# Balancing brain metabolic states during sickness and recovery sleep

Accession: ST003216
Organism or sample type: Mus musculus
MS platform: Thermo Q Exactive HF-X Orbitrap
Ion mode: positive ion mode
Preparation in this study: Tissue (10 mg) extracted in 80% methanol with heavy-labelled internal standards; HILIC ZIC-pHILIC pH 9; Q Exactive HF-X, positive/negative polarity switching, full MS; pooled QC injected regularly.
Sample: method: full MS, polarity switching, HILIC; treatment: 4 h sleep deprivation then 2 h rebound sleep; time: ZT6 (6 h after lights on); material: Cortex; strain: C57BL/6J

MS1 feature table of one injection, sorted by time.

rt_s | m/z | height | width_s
539 | 358.164 | 1.5e6 | 10
539 | 524.057 | 1.4e6 | 11
539 | 112.039 | 1.4e6 | 7
539 | 129.620 | 8.1e5 | 6
539 | 111.117 | 6.2e5 | 17
541 | 130.039 | 4.4e6 | 7
541 | 147.596 | 1.8e6 | 9
541 | 146.559 | 1.5e6 | 4
541 | 454.160 | 1.4e6 | 9
541 | 130.057 | 1.2e6 | 10
541 | 213.095 | 7.0e5 | 21
541 | 130.482 | 6.4e5 | 7
542 | 169.058 | 1.2e6 | 8
542 | 170.092 | 9.1e5 | 18
543 | 330.073 | 3.4e6 | 17
543 | 84.051 | 1.8e6 | 9
543 | 84.038 | 1.8e6 | 12
543 | 172.060 | 8.7e5 | 8
543 | 115.095 | 5.9e5 | 4
544 | 148.055 | 1.6e6 | 10
544 | 84.046 | 1.5e6 | 7
545 | 133.061 | 4.4e6 | 9
545 | 489.192 | 1.3e6 | 7
545 | 163.133 | 6.3e5 | 28
545 | 212.120 | 5.1e5 | 14
545 | 90.091 | 4.3e5 | 26
546 | 149.057 | 4.0e6 | 9
546 | 127.039 | 2.1e6 | 10
546 | 97.028 | 1.8e6 | 8
546 | 131.034 | 1.6e6 | 8
546 | 190.119 | 1.6e6 | 6
546 | 105.067 | 1.1e6 | 7
546 | 89.055 | 8.5e5 | 8
546 | 136.064 | 8.3e5 | 8
546 | 537.166 | 5.8e5 | 10
546 | 359.148 | 5.3e5 | 8
546 | 212.070 | 5.2e5 | 13
547 | 194.084 | 4.9e6 | 28
547 | 85.028 | 3.5e6 | 9
547 | 367.150 | 1.5e6 | 9
547 | 103.058 | 1.3e6 | 10
547 | 425.044 | 1.3e6 | 10
547 | 145.050 | 1.2e6 | 7
547 | 147.538 | 5.0e5 | 7
548 | 365.105 | 5.4e6 | 7
548 | 295.113 | 1.3e6 | 6
548 | 87.051 | 1.0e6 | 9
548 | 381.079 | 9.6e5 | 6
548 | 214.099 | 5.9e5 | 19
548 | 148.586 | 5.6e5 | 11
549 | 88.047 | 4.0e6 | 9
549 | 82.065 | 1.9e6 | 9
549 | 184.052 | 1.8e6 | 4
549 | 102.128 | 1.3e6 | 82
549 | 170.042 | 1.2e6 | 7
549 | 127.075 | 3.8e5 | 12
551 | 80.049 | 4.6e6 | 14
551 | 446.186 | 3.1e6 | 7
551 | 315.158 | 2.9e6 | 10
551 | 68.049 | 2.2e6 | 10
551 | 128.071 | 1.8e6 | 10
551 | 207.134 | 1.3e6 | 6
551 | 87.038 | 7.8e5 | 8
551 | 251.124 | 6.9e5 | 7
551 | 103.763 | 6.6e5 | 7
551 | 104.380 | 6.0e5 | 6
552 | 184.067 | 1.9e6 | 13
552 | 98.984 | 1.3e6 | 4
552 | 256.093 | 9.1e5 | 7
552 | 87.050 | 8.2e5 | 10
552 | 768.121 | 8.2e5 | 9
552 | 184.083 | 7.1e5 | 17
552 | 491.157 | 5.3e5 | 6
552 | 219.174 | 5.1e5 | 12
553 | 104.080 | 3.9e6 | 12
553 | 326.022 | 3.4e6 | 9
553 | 206.055 | 1.7e6 | 8
553 | 104.077 | 1.4e6 | 11
553 | 427.105 | 7.7e5 | 4
553 | 327.253 | 5.7e5 | 113
553 | 123.117 | 5.6e5 | 31
553 | 348.004 | 5.0e5 | 7
553 | 222.029 | 4.3e5 | 6
553 | 463.146 | 3.7e5 | 12
554 | 184.068 | 6.0e6 | 9
554 | 90.055 | 5.1e6 | 12
554 | 185.070 | 3.1e6 | 11
554 | 178.059 | 1.3e6 | 4
554 | 183.349 | 3.7e5 | 6
554 | 89.060 | 3.3e5 | 9
555 | 125.000 | 4.4e6 | 12
555 | 74.023 | 2.0e6 | 4
555 | 395.161 | 1.1e6 | 9
555 | 345.071 | 5.7e5 | 4
555 | 95.085 | 4.1e5 | 14
556 | 176.050 | 5.1e6 | 4
556 | 279.118 | 5.0e6 | 7
556 | 265.103 | 1.1e6 | 4
556 | 210.134 | 1.1e6 | 109
556 | 156.042 | 7.9e5 | 12
556 | 238.987 | 3.8e5 | 16
557 | 70.029 | 3.2e6 | 3
557 | 86.096 | 2.3e6 | 12
557 | 176.062 | 1.8e6 | 10
557 | 91.054 | 9.5e5 | 175
557 | 358.012 | 7.9e5 | 6
557 | 323.108 | 7.2e5 | 4
557 | 384.008 | 7.0e5 | 9
557 | 146.132 | 6.0e5 | 10
557 | 146.103 | 5.4e5 | 8
557 | 172.116 | 5.1e5 | 10
557 | 195.123 | 3.9e5 | 9
557 | 151.112 | 3.8e5 | 7
558 | 176.059 | 6.0e6 | 11
558 | 184.095 | 4.7e6 | 7
558 | 144.066 | 3.5e6 | 9
558 | 184.080 | 2.6e6 | 14
558 | 176.041 | 2.0e6 | 4
558 | 423.074 | 1.1e6 | 9
558 | 184.051 | 9.5e5 | 11
558 | 242.059 | 5.6e5 | 9
558 | 240.142 | 4.3e5 | 108
559 | 351.103 | 4.1e6 | 8
559 | 177.053 | 3.4e6 | 11
559 | 193.082 | 1.5e6 | 9
559 | 455.064 | 1.4e6 | 8
559 | 439.104 | 1.0e6 | 7
559 | 320.037 | 8.2e5 | 10
559 | 516.425 | 8.1e5 | 107
559 | 159.042 | 6.9e5 | 11
559 | 91.049 | 6.6e5 | 4
559 | 345.105 | 6.5e5 | 8
559 | 263.054 | 4.7e5 | 31
559 | 294.040 | 4.5e5 | 9
559 | 464.143 | 4.4e5 | 26
559 | 276.196 | 4.1e5 | 9
559 | 119.090 | 3.8e5 | 108
561 | 171.113 | 4.6e6 | 89
561 | 431.119 | 4.2e6 | 7
561 | 138.058 | 2.1e6 | 9
561 | 399.129 | 1.9e6 | 9
561 | 198.053 | 1.7e6 | 9
561 | 175.071 | 9.4e5 | 11
561 | 98.060 | 8.0e5 | 10
561 | 111.055 | 7.0e5 | 12
561 | 99.008 | 6.7e5 | 10
561 | 106.058 | 5.0e5 | 9
561 | 340.028 | 4.6e5 | 11
561 | 141.091 | 4.0e5 | 21
561 | 381.103 | 3.7e5 | 12
561 | 216.037 | 3.6e5 | 7
562 | 98.024 | 5.6e6 | 9
562 | 251.087 | 4.5e6 | 8
562 | 70.029 | 4.2e6 | 7
562 | 238.045 | 3.4e6 | 9
562 | 83.060 | 1.5e6 | 14
562 | 275.052 | 1.3e6 | 9
562 | 210.087 | 1.2e6 | 4
562 | 285.105 | 1.1e6 | 8
562 | 179.063 | 1.0e6 | 8
562 | 314.103 | 1.0e6 | 6
562 | 175.378 | 7.5e5 | 8
562 | 415.972 | 6.1e5 | 4
562 | 176.737 | 5.0e5 | 10
562 | 254.019 | 4.6e5 | 8
562 | 544.457 | 4.0e5 | 148
562 | 254.091 | 4.0e5 | 8
563 | 214.011 | 2.0e6 | 10
563 | 176.042 | 1.7e6 | 4
563 | 373.085 | 1.6e6 | 9
563 | 135.042 | 1.6e6 | 9
563 | 176.064 | 1.5e6 | 9
563 | 79.043 | 8.6e5 | 9
563 | 163.133 | 8.3e5 | 86
563 | 323.001 | 7.0e5 | 7
563 | 310.008 | 7.0e5 | 11
563 | 194.118 | 6.6e5 | 110
563 | 101.071 | 5.0e5 | 20
563 | 77.272 | 3.2e5 | 7
564 | 134.038 | 1.1e6 | 9
564 | 134.051 | 7.7e5 | 3
564 | 92.046 | 7.4e5 | 8
564 | 252.108 | 7.0e5 | 8
564 | 164.084 | 6.1e5 | 23
564 | 476.161 | 6.1e5 | 10
565 | 134.058 | 2.0e6 | 7
565 | 168.044 | 1.3e6 | 7
565 | 134.049 | 9.6e5 | 8
565 | 309.129 | 7.4e5 | 8
565 | 228.111 | 5.3e5 | 8
565 | 330.072 | 5.0e5 | 9
565 | 388.076 | 4.5e5 | 6
566 | 114.061 | 8.0e5 | 8
566 | 150.076 | 5.7e5 | 9
566 | 247.166 | 5.1e5 | 119
566 | 488.394 | 4.4e5 | 107
566 | 193.134 | 3.9e5 | 86
567 | 176.103 | 2.7e6 | 3
567 | 325.106 | 6.3e5 | 7
567 | 195.088 | 5.3e5 | 100
